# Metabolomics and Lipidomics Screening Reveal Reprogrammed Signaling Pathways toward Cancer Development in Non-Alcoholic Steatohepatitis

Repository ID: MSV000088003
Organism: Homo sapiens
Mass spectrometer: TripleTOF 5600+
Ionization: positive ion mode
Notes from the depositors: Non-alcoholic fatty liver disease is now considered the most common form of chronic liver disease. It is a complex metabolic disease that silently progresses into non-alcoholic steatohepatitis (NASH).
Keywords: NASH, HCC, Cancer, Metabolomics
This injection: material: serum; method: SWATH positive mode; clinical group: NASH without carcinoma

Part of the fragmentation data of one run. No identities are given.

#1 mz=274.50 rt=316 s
strong (>30%): 149.0229
medium (5-30%): 121.0280 137.0453 150.0253 169.0614 175.1181 205.0873 212.1264 230.1383 258.1310
weak (<5%): 57.0699 72.0807 84.0439 86.0953 112.0475 129.1013 130.0872 132.0984 139.0471 141.0652 144.1032 147.1149 150.0766 152.0538 158.0940 159.0294 161.0937 201.0442 221.1245 229.2187 231.1426 248.1502 251.1993 255.1025 257.2900 260.1568

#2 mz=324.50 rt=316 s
strong (>30%): 112.8971 159.1130 173.0908 176.0633 197.9239 302.1458 307.0469 316.1373 317.1429
medium (5-30%): 84.0437 98.9825 111.1175 130.0504 136.0742 150.0544 153.0119 171.1050 174.9981 175.1190 182.0825 189.1208 196.0980 199.1731 201.0851 203.0540 203.1586 219.1089 301.2262 303.1501 304.1674 308.1046 309.0493 310.1070 310.1791 315.1633 318.1437

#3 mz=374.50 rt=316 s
strong (>30%): 267.0009 355.0721 356.0744 371.1028
medium (5-30%): 73.0457 112.8972 129.0558 147.0671 149.0240 199.9262 203.0538 207.0340 221.0871 241.1520 250.9688 265.0179 268.0010 268.9944 281.0528 295.1017 341.0995 351.9291 352.2448 353.9453 357.0687 358.0622 365.1785 372.1047
weak (<5%): 167.0360 185.0811 285.0116 323.9064 337.2535 354.0898 355.9477 359.1609

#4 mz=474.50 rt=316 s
strong (>30%): 147.0676 207.0350 221.0876 341.0203 429.0896 445.1231 446.1229
medium (5-30%): 73.0473 112.8979 149.0518 159.0258 208.0343 209.0351 222.0877 223.0841 281.0526 282.0547 295.1028 324.9853 339.0925 342.0213 343.0205 357.0888 369.1227 371.1210 403.1556 430.0926 431.0876 443.1329 444.1438 447.1178 459.1696 460.1736 462.1579 463.1694 466.1953

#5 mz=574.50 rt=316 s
strong (>30%): 152.0514 158.0925 175.1198 212.8417 221.0861 283.1004 297.1080 307.0441 354.1677 371.0989 372.1903 445.2511 536.2446 552.1939 556.2866 557.2733 558.1418 559.2749 569.0271
medium (5-30%): 112.8961 159.0253 196.8724 222.0831 296.0671 356.1741 404.1600 411.1972 446.2509 533.1664 534.9941 552.7847 556.1566 557.4962 565.3260 567.0734 574.5003

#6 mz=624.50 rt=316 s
strong (>30%): 355.0689 610.1857 611.1810 612.1823
medium (5-30%): 112.8927 219.0261 221.0822 267.0082 281.0496 292.1147 295.1034 356.0665 357.0708 358.0659 489.0571 594.2408 602.2365 612.2468 612.3023 613.1721 613.2578 614.1813 617.2699 618.2615 619.2609 620.3274
weak (<5%): 400.9837 578.1258 596.2746 600.2458 601.2773 609.6053 613.3465 616.2338 616.7798 619.3085

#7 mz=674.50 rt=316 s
strong (>30%): 221.0845 281.0546 341.0221 355.0725 429.0894 430.0981 651.1660 652.3350 656.2999 662.6580 662.9932 665.8363
medium (5-30%): 112.8968 342.0208 356.0721 370.0700 431.0855 527.7514 634.2313 655.7914 662.3170 666.0767 666.2736 667.2994 670.7062 671.8258

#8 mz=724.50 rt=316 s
strong (>30%): 702.0339 702.6636 706.3386 708.3451 708.6762 711.6720 715.1995 716.3387 721.2124 721.6562 721.9955
medium (5-30%): 112.8939 114.8913 197.0631 504.8192 561.9867 645.7726 656.2311 672.1909 705.9832 707.2971 708.0248 710.3576 710.6061 711.3064 711.9883 713.3494 714.1714 714.9948 715.3459 715.9898 716.5878 716.8432 718.9857 719.3136 722.6581

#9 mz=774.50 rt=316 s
strong (>30%): 750.7043 751.3588 758.2139 759.2197 765.3410 765.6689 766.0125 766.3300 771.7981 772.2961 772.8066 772.9982
medium (5-30%): 112.8952 257.9915 355.0689 366.1413 429.0850 431.0869 503.1093 573.2172 618.2737 656.1912 751.0366 751.7748 757.3610 760.2202 761.2165 763.2213 763.3305 766.6701 767.0203 769.3275 772.6506

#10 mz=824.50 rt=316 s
strong (>30%): 112.8956 596.5495 656.2193 801.9860 804.3994 806.2789 807.3294 807.8312 808.3333 815.2396 820.6266 821.3378
medium (5-30%): 114.8946 307.0478 325.1211 356.0834 475.8035 634.2083 640.2150 658.6660 674.1888 695.3521 718.7077 732.4055 751.0703 770.6441 776.7090 803.0781 804.2568 808.6947 811.3394 812.7237 813.3519 818.3150 819.3854 822.2244

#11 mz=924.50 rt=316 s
strong (>30%): 112.8959 672.1882 900.7710 901.1066 901.4421 901.7655 904.6508 906.2567 906.4211 907.2722 908.0867 910.2744 912.3608 914.1301 914.4341 915.1124 915.4200 918.4348 920.7259 921.4274 921.7546
medium (5-30%): 114.8929 307.0455 325.1032 366.1359 429.0977 612.2139 900.1790 902.1111 904.4635 908.4346 908.7552 910.6962 915.7723 918.7643 919.1154

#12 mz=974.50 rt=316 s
strong (>30%): 954.4618 954.7786 955.1236 955.4525 955.7886
medium (5-30%): 204.0835 307.0471 854.2452 891.9105 905.9931 934.7570 935.6553 944.7269 951.3144 951.6628 954.4041 955.5746 956.1326 960.0239 960.7285 961.3458 961.7642 962.1063 962.4418 962.4907 962.7450 967.1342 967.4346 968.1348 968.2896 968.4405 968.7411 969.1218 969.3753 969.7798 972.4379

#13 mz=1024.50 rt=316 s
strong (>30%): 112.8952 114.8931 307.0446 309.0500 322.0405 657.2278 948.7202 954.8109 957.7149 968.8082 995.7087 996.1495 1000.7480 1002.1270 1002.9229 1008.1982 1008.4583 1008.8096 1009.4900 1013.2565 1013.3396 1014.3147 1021.3477 1021.4604 1022.1105 1022.2460
medium (5-30%): 656.2471 886.4656 890.4223 955.1207 996.2479 1002.2681 1003.1241 1011.5416 1013.2985 1016.9250

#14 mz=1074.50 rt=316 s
strong (>30%): 114.8926 307.0443 830.6890 890.0726 920.5374 968.1402 1001.4118 1020.4046 1037.0457 1043.5227 1056.2800 1058.4153 1058.8151 1059.9872 1070.2789 1072.3800
medium (5-30%): 112.8922 257.9957 366.1386 454.1537 900.8952 902.2606 926.7004 977.4135 980.0051 1000.4959 1020.3234 1026.5353 1045.9904 1054.3348 1057.3176 1059.3298 1064.1753 1069.5444 1071.5082
weak (<5%): 204.0845

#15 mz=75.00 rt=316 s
strong (>30%): 59.0498 60.0453
medium (5-30%): 53.0025 55.0546 61.0332 65.0383 69.0440 70.0653 73.0651
weak (<5%): 51.0235 53.0396 54.0373 56.0508 57.0721 60.0809 62.0466 67.0553 67.9882 72.0814

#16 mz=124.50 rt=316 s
strong (>30%): 55.0542 58.0655 59.0488 65.0398 86.0957 118.0860 119.0355 121.0351
medium (5-30%): 51.0232 55.0243 56.0512 57.0594 59.0724 60.0468 61.0327 66.0446 69.0333 69.0689 70.0656 72.0803 77.0386 79.0526 81.0705 84.0459 84.0815 86.0583 88.0752 89.0568 91.0548 93.0633 94.0415 109.0693 110.0343 117.0833 122.0299 122.0971

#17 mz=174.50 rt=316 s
strong (>30%): 55.0541 72.0812 113.1081 159.1138 171.1135
medium (5-30%): 56.0518 59.0500 70.0650 71.0557 77.0382 84.0816 91.0534 95.0496 101.0614 107.0490 118.0888 119.0497 123.0453 125.1069 135.0423 136.0415 136.0764 141.0419 142.0890 147.0465 149.0233 152.0104 157.0992 160.1171 162.1149 163.0401 163.1249 165.0554 169.0371
weak (<5%): 158.1016 170.0970

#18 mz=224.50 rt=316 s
strong (>30%): 70.0645 77.0371 91.0526 93.0691 129.0678 130.0675 142.0838 149.0239 165.0559 203.0538 205.1584 219.1755 220.1813
medium (5-30%): 58.0646 69.0688 71.0590 84.0798 85.0279 105.0695 111.1151 119.0492 121.0287 128.0626 133.1019 143.0856 145.0994 159.0642 159.1113 161.0958 169.0322 191.0005 203.1469 204.1389 207.0338 218.1386 221.0826

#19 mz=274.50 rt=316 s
strong (>30%): 137.0447 149.0223
medium (5-30%): 72.0791 84.0428 84.0794 86.0952 112.0490 121.0283 130.0855 138.0470 150.0276 152.0555 159.0266 169.0611 175.1177 205.0844 212.1297 230.1382 258.1321 260.1591
weak (<5%): 57.0700 70.0640 85.0271 119.0324 135.0292 139.0489 144.0998 161.0954 207.0327 231.1427 248.1492 249.1683 255.0978 259.1334 262.1277 269.0881

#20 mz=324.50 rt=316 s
strong (>30%): 159.1121 307.0443
medium (5-30%): 112.8941 150.0553 175.0006 197.9277 199.1680 306.0797 308.0460 309.0406 313.0553 314.1715 316.1365 317.1474 318.1787 321.9016 322.0558
weak (<5%): 98.9843 129.1013 136.0721 137.0473 142.0919 159.0325 160.1168 173.0941 176.9955 203.0533 207.0362 283.1905 291.0714 301.1300 303.1821 308.0978 310.1666 312.2264 315.1371

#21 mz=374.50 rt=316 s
strong (>30%): 267.0015 355.0723 356.0746 371.1028
medium (5-30%): 73.0461 112.8949 136.0683 137.0461 147.0642 149.0241 167.0363 199.9267 207.0326 250.9696 266.0171 268.0003 268.9938 270.0014 281.0537 283.0440 341.0971 351.2089 351.9316 352.1921 353.1990 354.0869 354.9329 357.0721 359.1643 365.1717 369.1609 372.1055
weak (<5%): 110.0729 213.1252 323.9005 329.0345

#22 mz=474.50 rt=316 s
strong (>30%): 147.0636 207.0313 221.0827 341.0168 342.0164 369.1200 429.0846 445.1197 446.1213
medium (5-30%): 73.0465 149.0531 208.0327 222.0858 223.0745 281.0492 283.0389 291.0707 295.1012 297.1020 299.0624 324.9859 329.0463 343.0195 344.0193 355.0801 356.0752 370.1262 371.1277 430.0883 431.0921 443.1263 447.1209 449.1160 459.1732 461.1616 462.1543

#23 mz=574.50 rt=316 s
strong (>30%): 291.0739 307.0443
medium (5-30%): 159.0239 175.1193 221.0792 305.1036 308.0537 309.0440 316.1420 317.1418 322.0578 354.1792 371.1205 371.2062 372.1878 428.2270 445.2631 551.2242 552.2023 553.2739 556.1206 556.2933 557.1491 557.2728 557.9160 558.2430 559.1739 559.3446 560.2300 563.2823 570.0699 572.2502
weak (<5%): 152.0560 159.1124 560.1544 563.5568

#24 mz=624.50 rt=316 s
strong (>30%): 355.0748 356.0774 610.1863 611.1951 612.2382
medium (5-30%): 73.0480 138.0604 208.0394 221.0878 222.0871 267.0019 267.9995 269.0027 281.0557 283.0581 295.0938 316.1215 354.0987 357.0808 371.0896 373.1405 400.9865 415.0387 456.1640 489.0528 552.2353 608.1738 608.2434 613.1942 613.2512 614.1727 615.2151 616.1752 618.2678 619.2737 620.2513

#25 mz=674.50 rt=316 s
strong (>30%): 341.0317 355.0713 429.0944 431.0894 634.2500 640.2349 656.2155 656.3049 657.2413 658.2922 661.6008 662.3183 662.9897 665.5748 665.8276 669.8720 670.3107
medium (5-30%): 196.8644 430.0836 473.1576 574.2982 654.1680 658.9420 662.6516 663.6510

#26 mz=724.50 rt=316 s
strong (>30%): 112.8956 307.0453 574.3331 640.2823 672.1888 701.6629 701.8537 706.3204 707.9941 708.3339 711.3026 712.1691 712.3080 716.0923 716.3439 716.5920 717.0875 720.5786 721.6494 721.9667
medium (5-30%): 219.0241 257.9938 318.1010 322.0613 702.3676 708.9863 709.6647 716.8315 721.8361 722.3310

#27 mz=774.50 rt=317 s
strong (>30%): 307.0435 750.7074 758.2266 759.2273 760.2134 761.2265 765.3405 765.6745 766.0093 771.8022 772.3105 772.7996
medium (5-30%): 112.8966 746.3477 751.0384 751.2896 751.3832 751.7145 758.0255 758.3590 758.7212 762.2131 764.3352 764.6863 766.3530 766.6752 767.3626 771.0348 771.3925 772.6642 772.9990

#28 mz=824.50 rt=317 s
strong (>30%): 307.0465 805.3503 806.7661 807.3292 807.8246 808.3336 814.2899 818.3334 818.8018 819.8444 821.2606
medium (5-30%): 112.8979 219.0377 322.0623 325.1108 345.0016 357.0699 404.0815 612.5139 674.0159 762.5732 795.0337 801.3215 801.6894 802.2532 804.7311 805.7289 808.2787 809.8189 811.7490 814.9912 815.7332 820.3723 822.2480 822.8514

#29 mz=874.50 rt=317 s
strong (>30%): 307.0495 322.0544 657.2223 851.2464 851.2993 852.2685 852.3922 854.7290 854.9009 855.3303 855.7021 856.8544 857.1155 858.3728 861.7508 863.3781 863.8264 868.2902
medium (5-30%): 114.8949 308.0510 366.1357 632.4734 841.8904 856.3673 866.1148

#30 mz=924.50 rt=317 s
strong (>30%): 307.0453 900.7701 901.1107 901.7975 908.0862
medium (5-30%): 322.0565 332.1353 888.0843 894.7208 901.4106 901.4451 902.1114 902.3150 902.4099 905.9371 906.2449 906.8711 907.0723 907.4169 908.4357 909.0085 909.2215 909.7043 910.3929 911.3756 913.4258 913.7451 914.1251 914.1976 914.4313 914.7685 916.0945 917.4371 919.1831 921.4152 922.0268
